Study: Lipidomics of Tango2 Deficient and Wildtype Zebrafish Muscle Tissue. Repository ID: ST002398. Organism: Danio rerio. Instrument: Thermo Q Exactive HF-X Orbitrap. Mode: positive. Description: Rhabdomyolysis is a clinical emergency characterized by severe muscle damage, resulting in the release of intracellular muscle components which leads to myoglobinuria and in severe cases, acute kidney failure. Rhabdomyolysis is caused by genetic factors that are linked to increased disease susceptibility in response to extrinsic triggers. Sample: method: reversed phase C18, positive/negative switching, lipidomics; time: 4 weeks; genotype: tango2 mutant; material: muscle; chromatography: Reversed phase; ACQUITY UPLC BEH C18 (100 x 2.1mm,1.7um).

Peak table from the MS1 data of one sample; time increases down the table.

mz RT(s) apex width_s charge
1068.8907 947 2.4e6 9 -
1759.5824 947 2.0e6 5 -
871.7735 948 3.5e7 12 -
887.7478 948 1.1e7 12 1
922.8467 948 9.9e6 13 1
986.8781 948 9.2e6 19 1
707.5986 948 6.3e6 8 -
708.6006 948 4.7e6 5 -
856.8013 948 4.6e6 11 -
822.7931 948 3.5e6 7 -
1001.7936 948 3.0e6 5 -
679.5652 948 2.1e6 11 -
829.7254 948 2.0e6 16 -
563.5406 951 1.4e7 11 1
905.7602 951 4.6e6 17 -
861.7761 951 3.3e6 28 -
883.8219 951 2.6e6 9 -
1004.8689 951 2.5e6 19 -
1038.9084 951 1.8e6 17 -
895.8464 952 2.9e7 15 -
913.7633 952 1.8e7 13 1
948.8585 952 1.3e7 13 -
836.8093 952 4.4e6 7 -
841.7622 952 3.0e6 7 -
949.8200 953 3.2e7 12 1
965.7950 953 1.2e7 11 1
537.5238 953 1.1e7 8 1
1000.8923 953 7.2e6 12 1
1883.5589 953 6.4e6 7 1
369.4291 953 2.4e6 102 -
1014.8519 953 1.9e6 15 -
923.8045 955 4.1e7 15 1
939.7793 955 1.5e7 12 1
974.8728 955 1.0e7 13 1
565.5546 955 6.4e6 7 1
589.5559 955 4.9e6 15 1
697.6138 955 2.1e6 5 -
673.6132 956 1.0e7 15 -
1046.9120 956 4.6e6 15 1
695.5973 956 2.5e6 11 -
1026.0938 956 2.3e6 9 -
975.8345 957 9.2e6 9 1
953.8515 957 6.5e6 9 -
761.5888 957 5.5e6 58 -
991.8097 957 3.8e6 8 1
759.6739 957 2.5e6 110 -
788.6152 957 2.4e6 52 -
1026.9098 957 2.3e6 5 -
853.7294 957 2.3e6 36 1
783.5741 957 2.1e6 12 -
834.6012 957 2.0e6 9 -
1020.8971 959 2.7e7 13 1
671.5984 959 1.3e7 9 1
644.5706 959 6.7e6 9 -
862.8270 959 5.5e6 11 1
617.5867 959 3.3e6 9 -
1025.8510 959 2.7e6 7 -
845.7449 959 1.8e6 8 -
649.6133 960 3.0e7 12 1
999.8369 960 6.1e6 12 1
551.5387 960 4.2e6 17 -
880.7460 960 3.2e6 17 -
687.6290 961 2.3e7 15 1
892.7419 961 4.2e6 47 -
693.5825 961 3.2e6 7 -
685.6136 963 2.9e7 17 1
953.7945 963 2.2e7 12 1
988.8883 963 1.5e7 11 1
915.8379 963 6.7e6 9 -
890.7246 963 2.9e6 43 -
832.5873 963 1.9e6 8 -
369.3519 964 6.4e6 9 -
1958.5786 964 4.6e6 7 1
927.7781 965 3.6e7 8 1
963.8349 965 3.1e7 17 1
962.8735 965 2.1e7 8 1
895.8342 965 1.7e7 7 1
979.8104 965 1.3e7 16 1
1014.9056 965 7.5e6 19 1
713.6440 965 5.4e6 12 1
1096.9172 965 4.8e6 13 1
1800.6234 965 4.1e6 5 1
1822.6828 965 3.8e6 7 1
1826.6414 965 3.2e6 7 1
256.2637 965 3.1e6 122 -
1015.8572 965 3.0e6 17 1
976.9260 965 2.7e6 7 -
1010.9109 967 4.7e7 16 1
1060.9289 967 1.5e7 9 1
711.6290 967 6.8e6 12 1
715.6595 967 6.8e6 11 1
815.6716 967 4.8e6 15 1
1795.6640 967 3.8e6 5 1
1095.9076 967 3.6e6 16 -
1068.8910 967 2.5e6 15 1
950.9064 967 2.4e6 8 -
1247.1518 967 1.8e6 8 -
917.8544 968 2.6e7 11 -
901.7626 968 1.7e7 7 1
869.8160 968 9.9e6 7 1
1196.0780 968 7.0e6 12 1
789.6537 968 2.0e6 9 -
1212.0545 968 2.0e6 9 1
1070.9038 969 2.8e6 13 1
866.7258 969 2.4e6 36 -
1086.9447 969 1.9e6 11 -
651.5922 969 1.8e6 5 -
1034.9125 971 3.3e7 11 1
689.6446 971 2.2e7 9 1
989.8490 971 1.3e7 17 1
967.8709 971 9.1e6 16 -
1005.8220 971 5.1e6 9 1
784.5847 971 4.2e6 28 -
807.5754 971 3.7e6 39 -
1041.9286 971 3.3e6 17 -
808.5850 971 3.2e6 28 -
893.7472 971 3.1e6 38 -
1039.8682 971 3.1e6 8 1
1040.9230 971 2.8e6 17 -
1017.8792 971 2.4e6 15 1
759.5737 971 2.3e6 25 -
862.8283 972 2.0e6 5 -
663.6287 973 3.9e7 8 1
941.8543 973 1.0e7 15 -
1089.9594 973 1.8e6 7 -
567.5265 973 1.8e6 39 -
1009.9004 975 3.0e7 8 -
605.5867 975 6.5e6 7 1
1000.9221 975 5.7e6 20 -
699.6314 975 2.7e6 8 -
1014.8539 975 2.6e6 5 -
707.5987 975 2.1e6 5 -
1004.8665 975 1.8e6 15 -
338.3420 976 1.9e6 104 -
951.8355 977 2.9e7 12 1
1012.9019 977 1.6e7 7 1
967.8104 977 1.2e7 12 1
1002.9033 977 8.4e6 12 1
977.8498 977 7.6e6 15 -
591.5717 977 6.2e6 11 1
1028.9193 977 2.2e6 12 1
869.7941 977 1.8e6 15 -
941.7949 979 1.9e7 9 1
976.8886 979 1.3e7 9 1
993.8262 979 2.9e6 15 1
911.8541 979 2.3e6 5 -
673.6137 980 1.9e7 16 1
864.8414 980 2.2e6 16 -
649.6120 981 4.0e7 12 1
899.8034 981 2.9e7 13 -
915.7788 981 9.9e6 8 1
565.5568 981 9.5e6 9 1
950.8790 981 9.1e6 13 1
368.4256 981 6.6e6 156 -
884.8344 981 3.7e6 12 -
240.2324 981 3.0e6 13 -
998.9125 983 1.8e7 17 1
593.5873 983 3.0e6 9 -
665.6580 983 2.2e6 45 1
1048.9284 984 7.7e6 16 1
1026.9370 984 2.2e6 19 -
617.5874 985 2.1e6 19 -
687.6295 987 4.1e7 15 1
678.6484 987 2.6e6 14 -
1017.8778 987 2.6e6 22 1
1012.9285 988 3.1e7 19 1
715.6601 988 7.5e6 9 1
1024.9265 988 6.4e6 23 1
1097.9245 988 2.7e6 16 -
1016.9195 990 1.0e7 11 1
713.6450 990 9.3e6 11 1
1042.9339 990 3.4e6 23 1
619.6028 990 3.2e6 20 1
965.8515 991 3.5e7 12 1
981.8251 991 1.5e7 11 1
991.8657 991 9.7e6 13 1
1007.8401 991 4.5e6 15 1
920.7740 991 2.7e6 41 1
880.7490 991 2.0e6 38 -
1004.9569 991 1.8e6 7 -
633.5826 992 4.1e7 11 1
689.6443 992 2.1e7 12 1
955.8101 992 2.1e7 9 1
990.9047 992 1.6e7 9 1
924.8672 992 6.8e6 8 1
1038.9426 994 9.6e6 22 1
1070.9049 994 3.0e6 16 1
647.6439 994 2.6e6 70 -
663.6253 995 3.8e7 11 1
913.8211 995 3.3e7 7 1
929.7947 995 1.2e7 7 1
964.8910 995 1.0e7 5 1
897.8475 995 6.9e6 7 1
1088.9601 995 3.5e6 11 1
1205.1386 996 6.5e6 12 1
995.8979 996 1.8e6 16 -
1062.9445 998 8.7e6 11 1
717.6764 999 4.0e6 12 1
701.6468 1000 2.2e6 15 1
691.6606 1002 6.8e6 8 1
1036.9290 1003 9.7e6 8 -
979.8666 1003 6.1e6 15 1
995.8415 1003 3.0e6 14 1
606.5904 1003 2.0e6 8 -
1030.9354 1003 2.0e6 14 1
535.5094 1004 1.9e6 7 -
675.6298 1006 2.5e7 12 1
953.8526 1007 1.9e7 12 1
1000.9295 1007 1.8e7 16 1
976.9216 1007 1.5e7 15 1
969.8264 1007 8.2e6 12 1
1004.9204 1007 5.8e6 12 1
242.2845 1008 1.5e7 165 -
1026.9452 1008 5.1e6 23 1
565.9122 1008 2.7e6 104 -
537.5373 1008 1.9e6 90 -
927.8371 1010 1.6e7 8 1
677.6441 1010 9.0e6 14 1
943.8105 1010 6.6e6 8 1
1064.9586 1010 5.9e6 26 1
593.5891 1010 2.6e6 10 1
912.8656 1010 2.0e6 7 -
621.6170 1010 1.9e6 12 -
1076.9603 1012 2.3e6 11 1
1014.9447 1017 2.2e7 15 1
715.6613 1017 1.2e7 9 1
1019.8958 1017 2.4e6 15 1
705.6757 1017 1.8e6 15 -
993.8829 1018 8.9e6 12 1
1009.8573 1018 4.2e6 12 1
1050.9448 1018 3.8e6 8 1
1044.9511 1018 2.9e6 15 1
689.6453 1019 3.4e7 12 1
717.6754 1019 4.3e6 15 1
661.6141 1022 2.9e7 11 1
967.8689 1022 2.1e7 11 1
983.8389 1022 6.3e6 8 1
1018.9369 1022 6.0e6 8 1
951.8972 1022 4.2e6 10 1
509.8490 1022 2.7e6 124 -
1066.9751 1023 4.2e6 22 1
1004.9545 1023 3.3e6 25 1
565.5684 1023 2.0e6 62 -
917.8549 1025 4.0e7 11 1
1219.1537 1025 3.6e7 11 1
635.5984 1025 2.7e7 8 1
941.8525 1025 1.4e7 7 1
691.6578 1025 7.6e6 15 1
957.8250 1025 5.4e6 8 1
992.9208 1025 4.3e6 5 1
1224.1087 1025 3.6e6 11 1
925.8785 1025 2.9e6 7 1
1090.9756 1026 2.3e6 12 1
1078.9969 1027 6.2e6 8 1
805.7294 1027 5.2e6 8 1
834.7599 1027 2.4e6 12 -
833.7619 1027 2.4e6 8 -
1040.9603 1030 8.7e6 23 1
1195.1269 1030 4.5e6 8 1
569.9066 1030 2.0e6 109 -
745.7080 1030 1.8e6 18 1
1002.9445 1033 1.2e7 18 1
1028.9610 1036 4.8e6 18 1
703.6611 1036 4.5e6 18 1
1119.0076 1036 2.2e6 10 1
976.9290 1037 2.6e7 15 1
981.8845 1037 3.5e6 14 1
665.6559 1037 1.9e6 30 -
931.8558 1037 1.8e6 14 -
950.9132 1041 2.2e7 15 1
677.6455 1041 7.1e6 17 1
955.8684 1041 3.5e6 15 1
1092.9944 1043 2.9e6 28 1
1042.9798 1046 3.0e6 14 1
1016.9605 1050 6.7e6 13 1
991.9483 1051 2.8e6 20 -
806.5704 1092 2.3e7 11 1
758.5701 1092 2.1e7 11 1
734.5702 1092 1.9e7 11 1
782.5698 1092 1.6e7 16 1
784.5855 1092 1.6e7 11 1
786.6012 1092 1.6e7 11 1
788.6164 1092 1.3e7 11 1
808.5844 1092 1.2e7 11 1
780.5546 1092 1.1e7 16 1
756.5546 1092 1.1e7 16 1
774.6014 1092 9.7e6 11 1
834.6012 1092 8.5e6 11 1
832.5859 1092 7.0e6 11 1
746.5705 1092 5.7e6 10 1
732.5546 1092 5.5e6 11 1
810.6004 1092 5.0e6 11 1
748.5851 1092 4.9e6 10 1
772.5856 1092 4.7e6 11 1
820.5857 1092 4.5e6 11 1
804.5544 1092 3.4e6 16 1
830.5701 1092 3.1e6 16 1
792.5542 1092 2.6e6 11 1
754.5392 1092 2.4e6 16 1
792.5907 1092 2.3e6 7 1
770.5697 1092 2.3e6 11 1
720.5547 1094 3.5e6 11 1
778.5389 1094 2.6e6 17 1
794.5688 1094 2.0e6 11 1
